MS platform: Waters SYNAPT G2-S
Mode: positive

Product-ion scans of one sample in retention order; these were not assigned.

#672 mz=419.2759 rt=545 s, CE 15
mz <- c(165.072, 175.109, 199.055, 199.203, 214.072, 215.069, 221.060, 251.902, 271.906, 277.057, 293.133, 306.841, 318.847, 391.105, 401.054, 404.702, 405.164, 419.277)
intensity <- c(2.2, 2.2, 1.1, 1.2, 1.4, 1.1, 2.4, 1.2, 1.3, 1.4, 5.7, 1.0, 1.2, 1.2, 3.3, 2.0, 1.2, 100.0)

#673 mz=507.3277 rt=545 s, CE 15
mz <- c(108.950, 155.068, 171.061, 184.889, 200.868, 241.974, 248.955, 284.962, 311.858, 377.762, 381.167, 384.783, 426.230, 436.247, 440.157, 469.328, 491.313, 507.326)
intensity <- c(4.3, 3.4, 3.6, 11.8, 5.1, 4.0, 4.5, 6.5, 7.6, 4.2, 3.6, 3.6, 5.8, 4.5, 6.5, 4.5, 4.3, 100.0)

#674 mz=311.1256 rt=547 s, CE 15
mz <- c(107.098, 124.055, 135.052, 156.079, 172.070, 173.109, 184.887, 186.911, 229.161, 249.241, 255.134, 262.122, 265.155, 268.133, 270.198, 311.129)
intensity <- c(32.6, 41.3, 30.4, 39.1, 39.1, 52.2, 100.0, 37.0, 34.8, 50.0, 43.5, 47.8, 43.5, 34.8, 54.3, 45.7)

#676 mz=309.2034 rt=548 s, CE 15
mz <- c(148.010, 148.820, 150.040, 155.174, 155.191, 172.975, 191.951, 196.090, 199.135, 217.754, 218.768, 228.104, 237.117, 242.205, 242.790, 251.291, 273.321, 309.201)
intensity <- c(28.8, 26.1, 44.2, 24.1, 24.1, 27.4, 24.1, 24.1, 24.8, 30.1, 24.8, 27.4, 36.2, 24.1, 28.8, 23.4, 34.8, 100.0)

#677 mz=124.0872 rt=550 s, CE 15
mz <- c(124.087)
intensity <- c(100.0)

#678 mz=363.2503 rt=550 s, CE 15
mz <- c(133.065, 144.985, 163.008, 201.899, 203.000, 210.139, 214.931, 228.098, 228.765, 245.115, 252.158, 260.169, 280.153, 302.058, 312.342, 322.336, 326.321, 347.145)
intensity <- c(57.8, 82.2, 44.4, 57.8, 44.4, 40.0, 37.8, 37.8, 100.0, 46.7, 44.4, 71.1, 55.6, 37.8, 55.6, 40.0, 40.0, 44.4)

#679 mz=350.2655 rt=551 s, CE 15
mz <- c(103.076, 110.858, 192.936, 194.965, 201.083, 201.162, 225.200, 230.130, 237.050, 272.088, 293.132, 294.958, 306.175, 309.201, 309.780, 313.226, 350.270)
intensity <- c(39.5, 43.7, 73.7, 36.8, 47.4, 47.4, 52.6, 60.5, 39.5, 65.8, 89.5, 55.3, 94.7, 52.6, 50.0, 63.1, 100.0)

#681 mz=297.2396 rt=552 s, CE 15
mz <- c(102.049, 112.072, 115.039, 116.858, 125.994, 134.119, 177.120, 183.170, 188.111, 210.025, 212.867, 217.270, 220.852, 239.855, 262.962, 263.224, 294.106, 297.240)
intensity <- c(33.0, 31.1, 28.4, 34.6, 36.6, 30.2, 34.8, 47.6, 36.6, 36.6, 50.3, 31.1, 51.3, 38.5, 41.2, 36.6, 33.0, 100.0)

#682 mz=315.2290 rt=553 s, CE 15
mz <- c(105.037, 128.065, 145.086, 154.971, 155.870, 170.087, 185.056, 191.040, 199.112, 211.123, 255.921, 262.721, 264.223, 271.196, 274.102, 291.160, 291.833)
intensity <- c(44.2, 74.4, 48.8, 37.2, 34.9, 44.2, 39.5, 71.8, 44.2, 72.1, 39.5, 100.0, 34.9, 51.2, 79.1, 44.2, 48.8)

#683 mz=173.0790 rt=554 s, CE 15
mz <- c(131.067, 132.013, 135.088, 143.075)
intensity <- c(75.0, 80.0, 90.0, 100.0)

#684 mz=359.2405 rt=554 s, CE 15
mz <- c(153.068, 170.941, 184.890, 187.110, 208.137, 224.027, 240.120, 244.889, 249.017, 260.100, 342.810, 344.819, 359.238)
intensity <- c(7.9, 5.9, 7.2, 22.8, 8.0, 6.3, 5.9, 8.0, 15.2, 7.6, 7.2, 6.3, 100.0)

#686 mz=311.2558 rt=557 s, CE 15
mz <- c(103.984, 126.974, 132.083, 139.043, 152.812, 163.911, 171.089, 175.100, 194.090, 216.128, 218.023, 226.140, 254.286, 260.040, 282.120, 296.205, 296.333, 311.253)
intensity <- c(26.8, 21.8, 21.1, 14.4, 19.2, 15.3, 18.2, 24.0, 37.4, 20.1, 14.4, 28.8, 14.4, 18.2, 18.2, 55.6, 20.1, 100.0)

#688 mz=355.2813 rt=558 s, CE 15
mz <- c(101.911, 103.075, 106.087, 128.949, 144.079, 147.950, 150.099, 161.134, 200.860, 212.145, 218.832, 223.119, 231.100, 247.131, 248.159, 286.053, 336.252, 355.281)
intensity <- c(4.1, 6.7, 9.0, 4.1, 7.7, 3.8, 12.0, 6.7, 4.3, 3.8, 4.1, 4.4, 6.4, 5.1, 3.8, 4.6, 10.5, 100.0)

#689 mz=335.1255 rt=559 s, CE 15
mz <- c(101.042, 216.834, 227.905, 297.241)
intensity <- c(63.9, 27.9, 34.4, 100.0)

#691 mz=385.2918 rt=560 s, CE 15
mz <- c(107.880, 107.982, 147.034, 180.982, 181.960, 184.888, 220.762, 279.264, 330.154, 351.102, 364.399, 370.702, 371.190, 372.181, 374.352, 377.227, 379.343, 385.291)
intensity <- c(1.1, 1.3, 1.2, 1.4, 1.6, 1.6, 1.4, 1.2, 1.1, 1.2, 1.4, 2.1, 1.2, 1.2, 1.3, 1.5, 1.4, 100.0)

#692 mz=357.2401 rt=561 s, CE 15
mz <- c(119.085, 131.090, 173.084, 182.895, 220.091, 233.109, 234.161, 241.097, 249.192, 254.123, 255.156, 257.715, 262.255, 313.196, 322.197, 342.859, 343.219, 348.282)
intensity <- c(58.7, 88.6, 50.0, 45.3, 45.5, 56.8, 38.5, 70.5, 34.1, 100.0, 34.1, 59.1, 36.4, 34.1, 43.2, 65.9, 70.5, 65.9)

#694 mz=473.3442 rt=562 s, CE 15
mz <- c(123.055, 170.940, 179.055, 202.859, 205.002, 220.189, 251.050, 254.852, 287.196, 289.086, 311.292, 342.209, 384.200, 385.153, 409.228, 428.727, 459.730, 473.343)
intensity <- c(11.1, 7.5, 6.3, 7.6, 17.9, 10.8, 21.1, 8.8, 6.8, 6.0, 6.4, 7.6, 9.2, 8.8, 6.4, 6.4, 8.4, 100.0)

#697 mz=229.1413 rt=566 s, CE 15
mz <- c(103.056, 128.064, 131.063, 131.073, 142.054, 146.095, 150.080, 154.065, 155.089, 159.091, 170.084, 171.092, 173.088, 173.119, 177.113, 204.094, 207.037, 229.137)
intensity <- c(81.6, 42.8, 100.0, 40.8, 69.4, 57.1, 61.2, 42.8, 55.1, 63.3, 51.0, 51.0, 46.9, 38.8, 63.3, 61.2, 42.8, 42.2)

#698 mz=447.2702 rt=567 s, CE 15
mz <- c(119.088, 135.092, 158.965, 176.941, 178.000, 184.884, 225.043, 270.230, 312.078, 325.079, 325.318, 327.221, 332.230, 337.032, 339.154, 364.041, 442.753, 447.270)
intensity <- c(12.7, 13.1, 8.9, 12.3, 8.9, 18.7, 17.8, 8.9, 11.0, 11.0, 9.7, 10.6, 11.0, 10.6, 8.5, 11.9, 8.9, 100.0)

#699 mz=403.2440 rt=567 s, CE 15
mz <- c(149.028, 153.071, 156.949, 161.057, 164.933, 184.886, 200.857, 201.046, 247.227, 255.154, 283.262, 284.265, 295.081, 295.088, 311.095, 318.756, 349.143, 403.243)
intensity <- c(21.9, 15.1, 20.5, 16.4, 15.8, 18.7, 17.1, 49.6, 20.5, 19.9, 81.6, 22.6, 20.0, 19.4, 16.4, 15.8, 19.9, 100.0)

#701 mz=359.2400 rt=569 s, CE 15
mz <- c(104.986, 107.928, 179.116, 188.074, 203.196, 222.242, 224.031, 224.130, 236.756, 257.209, 269.866, 273.990, 292.262, 295.312, 303.109, 310.011, 337.918, 359.241)
intensity <- c(6.2, 6.9, 5.5, 5.5, 5.4, 6.5, 9.0, 7.5, 6.1, 9.6, 5.9, 7.3, 5.1, 4.9, 5.1, 8.5, 5.8, 100.0)

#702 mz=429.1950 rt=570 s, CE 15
mz <- c(111.985, 140.066, 158.968, 174.036, 184.889, 240.822, 243.850, 249.155, 257.116, 283.167, 309.275, 310.285, 311.291, 312.295, 327.227, 331.230, 369.285, 427.397)
intensity <- c(24.1, 24.1, 33.9, 60.7, 21.4, 58.9, 28.6, 19.6, 46.4, 25.0, 37.5, 41.1, 100.0, 40.2, 42.0, 30.3, 30.3, 21.4)

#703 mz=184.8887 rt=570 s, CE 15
mz <- c(125.097, 132.119, 158.183, 168.075)
intensity <- c(89.6, 55.2, 79.3, 100.0)

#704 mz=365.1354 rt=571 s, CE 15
mz <- c(126.064, 145.104, 160.105, 170.095, 184.889, 190.119, 198.097, 201.164, 231.061, 240.230, 265.103, 293.087, 296.326, 315.108, 325.198, 348.171, 354.892, 365.137)
intensity <- c(48.4, 43.6, 45.2, 31.8, 32.3, 35.5, 100.0, 48.4, 27.4, 37.1, 29.0, 38.7, 30.6, 32.3, 32.3, 38.7, 37.1, 48.4)

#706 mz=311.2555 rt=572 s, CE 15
mz <- c(107.148, 136.008, 140.835, 162.005, 184.889, 188.775, 194.792, 207.995, 216.143, 219.080, 248.042, 258.775, 269.799, 275.711, 295.915, 296.969, 300.955, 311.257)
intensity <- c(11.2, 5.9, 4.9, 5.3, 4.8, 5.2, 8.1, 4.6, 4.8, 4.3, 4.0, 4.7, 5.1, 8.5, 4.6, 5.3, 4.8, 100.0)

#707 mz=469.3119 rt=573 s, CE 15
mz <- c(121.015, 128.954, 163.033, 173.093, 178.199, 184.892, 200.862, 207.792, 215.126, 233.198, 268.852, 338.118, 356.180, 366.799, 372.753, 373.883, 407.927, 469.314)
intensity <- c(24.2, 13.5, 11.3, 11.3, 13.5, 20.8, 23.6, 18.0, 15.8, 11.3, 10.7, 12.4, 13.5, 22.5, 13.0, 23.1, 11.8, 100.0)

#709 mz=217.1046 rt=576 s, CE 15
mz <- c(115.056, 117.059, 128.064, 131.063, 133.082, 137.098, 143.072, 145.084, 148.083, 150.068, 158.093, 164.094, 177.048, 184.115, 202.141, 203.165, 205.159, 217.103)
intensity <- c(22.7, 28.1, 41.2, 25.6, 34.1, 38.2, 21.3, 36.9, 63.9, 32.3, 31.2, 27.0, 32.7, 48.3, 32.7, 39.8, 19.9, 100.0)

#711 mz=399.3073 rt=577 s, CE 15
mz <- c(109.867, 121.969, 140.075, 143.065, 178.034, 208.049, 208.769, 262.178, 276.794, 283.263, 309.745, 314.946, 331.887, 336.238, 336.899, 340.412, 345.418, 399.308)
intensity <- c(2.8, 4.7, 2.5, 2.6, 3.0, 3.2, 3.0, 2.2, 4.5, 5.8, 4.3, 2.2, 2.3, 2.6, 2.3, 3.1, 2.6, 100.0)

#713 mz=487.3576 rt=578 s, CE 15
mz <- c(150.975, 162.095, 172.960, 177.126, 184.889, 210.935, 228.064, 239.106, 249.011, 259.053, 284.918, 310.143, 322.828, 392.991, 415.239, 473.428, 476.122, 487.361)
intensity <- c(32.2, 22.3, 17.3, 35.5, 17.3, 19.8, 18.2, 16.5, 19.0, 22.3, 17.3, 17.3, 16.5, 19.8, 18.5, 19.0, 21.5, 100.0)

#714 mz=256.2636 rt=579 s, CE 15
mz <- c(155.085, 158.079, 159.091, 161.815, 167.089, 168.080, 169.085, 176.861, 184.117, 185.103, 197.109, 198.126, 200.856, 214.109, 216.078, 228.120, 230.140, 256.267)
intensity <- c(87.9, 57.6, 57.6, 60.2, 90.9, 72.7, 60.6, 75.8, 75.8, 87.9, 100.0, 57.6, 87.9, 75.8, 69.7, 66.7, 63.6, 48.5)

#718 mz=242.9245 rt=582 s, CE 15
mz <- c(117.055, 118.064, 124.087, 135.088, 136.088, 146.082, 148.089, 160.088, 163.099, 165.111, 177.100, 187.125, 201.137, 211.057, 225.110, 228.154)
intensity <- c(50.8, 47.5, 100.0, 39.0, 32.2, 32.2, 25.4, 32.2, 32.2, 32.2, 32.2, 37.3, 69.5, 40.7, 35.6, 47.5)

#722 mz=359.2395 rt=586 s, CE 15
mz <- c(106.066, 116.110, 119.084, 158.970, 162.940, 205.049, 224.029, 231.080, 237.111, 268.187, 302.161, 313.195, 326.969, 344.848, 359.241)
intensity <- c(7.0, 3.3, 8.5, 7.2, 2.8, 2.8, 3.1, 3.7, 5.2, 6.5, 5.2, 5.0, 4.1, 3.3, 100.0)

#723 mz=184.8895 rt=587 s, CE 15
mz <- c(118.059, 144.080, 146.095, 160.088)
intensity <- c(91.3, 78.3, 100.0, 73.9)

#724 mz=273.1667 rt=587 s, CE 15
mz <- c(107.068, 124.040, 150.110, 150.119, 152.063, 159.091, 159.102, 170.114, 174.104, 176.119, 187.122, 194.094, 228.097, 231.124, 273.163, 273.168)
intensity <- c(20.6, 13.0, 18.3, 18.1, 10.7, 12.2, 22.7, 11.4, 21.3, 18.3, 11.4, 19.8, 20.6, 16.0, 41.4, 100.0)

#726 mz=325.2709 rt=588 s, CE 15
mz <- c(107.969, 109.903, 122.162, 125.879, 136.981, 169.201, 175.852, 178.167, 182.169, 186.217, 209.173, 210.028, 218.167, 274.118, 289.354, 290.712, 297.127, 325.269)
intensity <- c(23.5, 19.6, 18.4, 18.4, 27.4, 21.8, 24.0, 20.7, 20.7, 23.5, 17.9, 21.2, 18.4, 34.1, 20.1, 20.1, 18.4, 100.0)

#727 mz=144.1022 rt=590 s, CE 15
mz <- c(105.953, 144.102)
intensity <- c(41.7, 100.0)

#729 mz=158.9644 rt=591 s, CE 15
mz <- c(106.065, 115.052, 115.057, 134.095, 142.066, 145.079, 146.069, 147.079, 147.087, 147.093, 147.108, 157.086)
intensity <- c(33.5, 29.3, 100.0, 52.9, 49.1, 32.1, 73.7, 80.4, 28.4, 42.4, 37.8, 28.3)

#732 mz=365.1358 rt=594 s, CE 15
mz <- c(161.097, 166.985, 170.941, 198.869, 233.022, 249.189, 262.136, 301.801, 327.080, 331.329, 365.135)
intensity <- c(45.5, 47.8, 54.6, 38.7, 45.5, 52.3, 45.5, 34.2, 36.4, 63.7, 100.0)

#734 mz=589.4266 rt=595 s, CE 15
mz <- c(114.894, 171.988, 184.888, 216.836, 250.884, 258.958, 294.250, 299.335, 313.265, 328.096, 328.959, 336.840, 353.211, 385.180, 391.360, 405.295, 487.326, 589.422)
intensity <- c(36.5, 92.3, 86.6, 65.4, 100.0, 55.8, 40.4, 48.1, 65.4, 40.4, 46.2, 38.5, 46.2, 46.2, 48.1, 34.6, 40.4, 61.4)

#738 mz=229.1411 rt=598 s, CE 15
mz <- c(106.065, 107.062, 118.066, 132.068, 144.080, 147.077, 148.091, 150.082, 153.050, 157.061, 168.071, 171.094, 176.111, 188.118, 197.093, 212.239, 222.935, 229.143)
intensity <- c(14.6, 34.8, 21.0, 20.2, 35.6, 32.4, 19.4, 19.4, 25.0, 21.0, 27.5, 17.0, 22.7, 28.3, 20.2, 17.0, 14.6, 100.0)

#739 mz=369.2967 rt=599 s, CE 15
mz <- c(118.973, 119.009, 129.071, 164.918, 173.153, 184.893, 185.121, 188.097, 189.165, 203.071, 207.111, 269.110, 302.024, 311.004, 330.169, 342.094, 342.105, 369.292)
intensity <- c(29.9, 20.8, 28.6, 48.0, 37.7, 42.8, 27.3, 40.3, 18.2, 27.3, 44.2, 20.8, 19.5, 23.4, 61.0, 29.9, 27.3, 100.0)

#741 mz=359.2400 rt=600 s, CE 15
mz <- c(102.851, 116.092, 118.882, 169.091, 181.803, 217.216, 225.992, 274.843, 279.864, 283.220, 299.286, 302.077, 316.362, 317.921, 326.062, 327.682, 352.756, 359.241)
intensity <- c(7.9, 7.8, 8.6, 7.8, 24.1, 7.8, 7.8, 8.9, 12.9, 8.3, 11.0, 9.1, 10.5, 21.7, 8.3, 15.3, 12.6, 100.0)

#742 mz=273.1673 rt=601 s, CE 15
mz <- c(108.046, 118.915, 138.859, 144.078, 147.091, 147.105, 173.974, 175.100, 180.080, 198.104, 198.128, 216.175, 228.081, 231.163, 232.082, 234.844, 246.908, 273.166)
intensity <- c(29.9, 28.7, 20.7, 21.8, 40.2, 56.2, 26.4, 29.6, 19.4, 21.8, 23.0, 37.9, 20.7, 18.4, 29.9, 28.7, 28.7, 100.0)

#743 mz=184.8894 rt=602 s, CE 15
mz <- c(147.087, 151.843, 157.073, 158.054, 160.102, 171.100, 176.195)
intensity <- c(46.5, 39.5, 32.6, 52.9, 100.0, 41.9, 55.8)

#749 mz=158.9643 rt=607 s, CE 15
mz <- c(106.067, 123.079, 133.076, 143.075, 144.104, 145.073, 157.089)
intensity <- c(35.8, 54.3, 18.5, 100.0, 17.3, 22.2, 19.8)

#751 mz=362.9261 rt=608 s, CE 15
mz <- c(105.880, 114.891, 114.898, 130.923, 144.894, 171.862, 184.890, 187.131, 191.899, 195.122, 198.129, 224.197, 228.904, 245.161, 255.925, 258.712, 279.286, 332.098)
intensity <- c(35.8, 45.7, 36.8, 45.7, 42.0, 50.6, 44.4, 38.3, 54.3, 50.6, 37.0, 44.4, 100.0, 42.0, 45.7, 40.7, 43.2, 71.6)

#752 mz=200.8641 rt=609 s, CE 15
mz <- c(119.080, 135.095, 159.090, 162.105, 173.081, 180.960, 184.112, 186.101)
intensity <- c(42.2, 64.5, 64.5, 35.5, 68.9, 37.8, 44.4, 100.0)

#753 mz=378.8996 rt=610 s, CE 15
mz <- c(121.104, 144.079, 184.890, 186.940, 187.006, 199.108, 211.177, 223.115, 305.955, 307.336, 311.126)
intensity <- c(41.3, 36.6, 60.9, 73.7, 52.2, 58.7, 63.0, 47.8, 32.6, 100.0, 63.0)

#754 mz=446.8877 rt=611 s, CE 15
mz <- c(106.951, 107.141, 174.940, 175.008, 184.061, 184.889, 215.134, 226.945, 226.949, 287.017, 317.724, 318.016, 328.802, 330.160, 387.940, 388.686, 406.279, 429.138)
intensity <- c(37.7, 86.8, 71.7, 39.6, 33.5, 96.2, 100.0, 32.7, 56.5, 41.5, 73.6, 39.6, 100.0, 35.8, 32.1, 58.5, 35.8, 39.6)

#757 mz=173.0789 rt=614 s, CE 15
mz <- c(118.057, 120.935, 127.052, 130.066, 131.073, 132.071, 133.075, 143.071, 146.071, 156.083, 157.078, 160.090, 161.081)
intensity <- c(94.6, 70.3, 83.8, 37.8, 59.5, 89.2, 78.4, 100.0, 62.2, 48.7, 40.5, 48.7, 43.2)

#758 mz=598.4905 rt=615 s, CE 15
mz <- c(106.953, 122.926, 184.866, 216.830, 218.109, 258.898, 260.896, 283.723, 326.984, 327.116, 329.240, 333.196, 380.030, 394.895, 564.066)
intensity <- c(100.0, 36.8, 65.8, 79.0, 39.5, 52.3, 57.9, 55.3, 42.1, 63.1, 36.8, 79.0, 39.5, 68.4, 81.6)

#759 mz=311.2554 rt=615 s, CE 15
mz <- c(110.061, 126.974, 145.075, 161.086, 167.086, 176.878, 186.102, 228.147, 243.144, 270.002, 311.259)
intensity <- c(40.0, 23.1, 32.3, 35.4, 44.6, 64.6, 21.5, 30.8, 100.0, 38.5, 21.5)

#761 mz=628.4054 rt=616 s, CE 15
mz <- c(182.825, 196.875, 250.233, 289.855, 363.055, 363.971, 383.126, 391.055, 392.060, 447.360, 457.545, 463.468, 483.526, 519.929, 545.095, 556.858, 592.686, 628.409)
intensity <- c(7.3, 6.7, 5.7, 6.1, 7.0, 7.4, 7.3, 7.4, 5.7, 10.2, 6.6, 6.4, 7.4, 5.8, 6.3, 5.5, 6.4, 100.0)

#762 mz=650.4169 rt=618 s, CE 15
mz <- c(157.205, 158.967, 226.846, 226.954, 242.856, 244.927, 308.291, 333.757, 355.073, 378.875, 383.120, 409.262, 420.059, 421.318, 497.439, 532.290, 542.925, 650.414)
intensity <- c(35.7, 50.0, 24.1, 25.0, 24.1, 20.5, 31.2, 46.4, 23.2, 37.5, 22.3, 24.1, 22.3, 33.0, 28.6, 45.5, 23.2, 100.0)

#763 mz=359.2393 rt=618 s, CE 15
mz <- c(135.092, 149.133, 150.037, 158.963, 224.082, 235.017, 249.080, 283.120, 290.207, 339.667, 359.241)
intensity <- c(5.5, 5.9, 9.1, 8.7, 7.1, 6.7, 10.3, 13.4, 7.5, 12.3, 100.0)

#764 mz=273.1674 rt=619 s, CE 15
mz <- c(131.071, 145.105, 148.087, 150.074, 158.083, 161.035, 162.065, 173.110, 180.081, 185.890, 186.105, 186.115, 196.118, 199.139, 232.809, 273.167)
intensity <- c(18.1, 18.1, 17.0, 28.7, 18.1, 27.5, 16.0, 25.5, 18.1, 16.0, 25.5, 16.0, 23.4, 31.9, 14.9, 100.0)

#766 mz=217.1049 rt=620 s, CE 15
mz <- c(109.076, 116.999, 122.138, 130.946, 131.077, 135.115, 143.881, 151.085, 159.848, 165.846, 168.024, 179.049, 183.904, 186.845, 187.011, 191.116, 203.078, 217.106)
intensity <- c(87.7, 81.6, 87.7, 46.9, 59.2, 57.1, 73.5, 49.0, 75.5, 57.1, 100.0, 69.4, 61.2, 46.9, 65.3, 53.1, 53.1, 100.0)

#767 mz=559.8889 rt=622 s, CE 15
mz <- c(152.976, 232.811, 242.951, 370.178, 378.938, 391.193, 405.167, 415.439, 473.204, 545.236)
intensity <- c(100.0, 82.8, 58.6, 55.2, 58.6, 75.8, 48.3, 82.8, 48.3, 51.7)

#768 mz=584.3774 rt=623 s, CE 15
mz <- c(106.950, 158.968, 166.982, 176.935, 184.889, 247.076, 271.145, 299.138, 360.186, 381.915, 469.963, 471.354, 519.280, 542.999, 566.771)
intensity <- c(100.0, 57.8, 34.9, 69.8, 76.8, 46.5, 41.9, 34.9, 44.2, 44.2, 34.9, 34.9, 34.9, 32.6, 44.2)

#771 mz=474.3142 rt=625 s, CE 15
mz <- c(121.027, 144.929, 177.791, 202.861, 204.794, 224.828, 233.112, 256.940, 277.135, 292.222, 344.071, 365.077, 394.078, 394.423, 398.370, 402.946, 469.571, 474.315)
intensity <- c(70.5, 32.0, 32.0, 35.3, 91.8, 47.5, 36.9, 32.0, 45.1, 36.1, 57.4, 44.3, 37.7, 35.3, 31.2, 36.1, 35.3, 100.0)

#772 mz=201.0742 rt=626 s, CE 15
mz <- c(121.085, 122.068, 130.069, 145.963, 146.074, 147.087, 161.082, 170.107, 171.080, 174.107, 174.813, 187.099, 187.107)
intensity <- c(33.9, 100.0, 35.7, 32.0, 32.2, 39.3, 33.9, 28.6, 26.8, 30.3, 35.7, 25.0, 50.0)

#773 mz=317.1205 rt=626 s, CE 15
mz <- c(114.879, 117.071, 129.071, 152.122, 166.165, 182.094, 184.891, 194.102, 227.013, 234.191, 248.143, 256.128, 281.747, 303.138, 317.122)
intensity <- c(59.1, 42.0, 26.1, 36.4, 20.5, 25.0, 37.5, 20.5, 22.6, 20.5, 18.2, 26.1, 63.6, 15.9, 100.0)

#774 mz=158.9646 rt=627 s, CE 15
mz <- c(115.055, 115.078, 133.065, 143.073, 145.191, 157.066)
intensity <- c(58.4, 59.1, 54.6, 68.0, 34.1, 100.0)

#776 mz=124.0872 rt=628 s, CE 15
mz <- c(106.026, 107.062, 110.098, 113.927, 118.031, 118.070, 119.080, 119.125, 124.085)
intensity <- c(18.6, 13.3, 19.5, 15.9, 17.7, 16.8, 19.5, 23.9, 100.0)

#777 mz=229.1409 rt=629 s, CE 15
mz <- c(120.079, 123.078, 129.071, 130.064, 146.095, 149.082, 151.035, 156.083, 160.036, 162.105, 168.077, 174.129, 175.045, 190.096, 190.137, 199.098, 214.048, 229.138)
intensity <- c(38.7, 47.1, 45.1, 37.3, 45.1, 54.9, 33.3, 33.3, 41.2, 44.5, 52.9, 100.0, 43.1, 88.2, 62.7, 45.1, 39.2, 37.3)

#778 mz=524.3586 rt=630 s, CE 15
mz <- c(167.005, 184.887, 184.895, 186.915, 194.957, 284.851, 295.363, 304.942, 320.871, 320.951, 367.243, 373.196, 416.897, 425.285, 427.283, 439.954, 469.237, 524.358)
intensity <- c(12.5, 16.9, 14.5, 14.6, 6.5, 9.7, 12.5, 7.3, 8.9, 7.3, 8.5, 8.9, 9.3, 10.9, 9.7, 14.2, 6.9, 100.0)

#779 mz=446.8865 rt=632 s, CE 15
mz <- c(129.111, 159.037, 163.069, 180.121, 186.915, 246.188, 253.876, 267.020, 272.075, 349.030, 378.109, 412.369)
intensity <- c(34.8, 38.0, 35.7, 33.3, 45.2, 100.0, 52.4, 45.2, 85.7, 35.7, 33.3, 38.1)

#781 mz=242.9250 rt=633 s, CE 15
mz <- c(104.125, 118.065, 123.079, 128.110, 129.907, 132.063, 150.040, 172.865, 173.803, 186.823, 187.786, 188.080, 202.810, 202.956, 206.767, 217.180, 229.064, 230.800)
intensity <- c(75.0, 61.4, 56.8, 56.8, 92.7, 63.6, 75.0, 61.4, 84.1, 59.1, 59.1, 68.2, 100.0, 95.5, 81.8, 65.9, 86.4, 93.2)

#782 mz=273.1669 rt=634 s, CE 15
mz <- c(124.966, 157.073, 160.089, 175.123, 176.145, 180.080, 186.128, 188.148, 190.083, 201.108, 204.176, 214.154, 219.156, 229.168, 264.809, 270.946, 273.166)
intensity <- c(20.5, 61.4, 18.1, 16.9, 37.3, 44.6, 24.0, 18.1, 22.9, 18.1, 22.9, 30.1, 48.2, 22.9, 67.5, 27.7, 100.0)

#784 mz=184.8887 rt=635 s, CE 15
mz <- c(125.047, 129.072, 132.071, 145.076, 145.089, 149.082)
intensity <- c(64.3, 53.6, 100.0, 57.1, 82.1, 64.3)

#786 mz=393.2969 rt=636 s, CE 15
mz <- c(113.023, 129.163, 148.174, 156.006, 186.916, 219.939, 241.280, 276.978, 281.173, 288.745, 293.829, 296.180, 311.369, 315.316, 318.740, 352.055, 384.315, 393.296)
intensity <- c(9.7, 12.8, 9.9, 11.6, 8.7, 10.2, 32.1, 9.2, 17.6, 13.0, 9.7, 8.9, 8.7, 10.9, 9.9, 12.1, 10.4, 100.0)

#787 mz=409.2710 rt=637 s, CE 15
mz <- c(116.992, 151.106, 162.010, 169.145, 174.017, 211.973, 216.841, 227.112, 287.287, 301.135, 314.290, 319.279, 351.150, 367.146)
intensity <- c(80.9, 38.0, 31.9, 51.1, 59.6, 55.3, 46.8, 51.1, 100.0, 40.4, 72.4, 31.9, 34.0, 42.6)

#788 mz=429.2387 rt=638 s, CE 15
mz <- c(133.100, 158.028, 158.963, 158.968, 183.109, 198.995, 226.956, 227.165, 232.808, 294.042, 297.311, 307.152, 311.285, 312.032, 312.300, 347.227, 376.396, 429.241)
intensity <- c(44.9, 34.7, 64.2, 44.0, 30.6, 41.8, 26.5, 32.6, 32.6, 32.6, 21.4, 24.5, 24.4, 44.9, 100.0, 65.3, 22.4, 20.4)

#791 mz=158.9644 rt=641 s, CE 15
mz <- c(115.055, 117.059, 118.067, 121.075, 122.060, 139.057, 143.072, 147.068)
intensity <- c(56.4, 86.9, 38.5, 45.9, 53.9, 100.0, 43.6, 38.5)
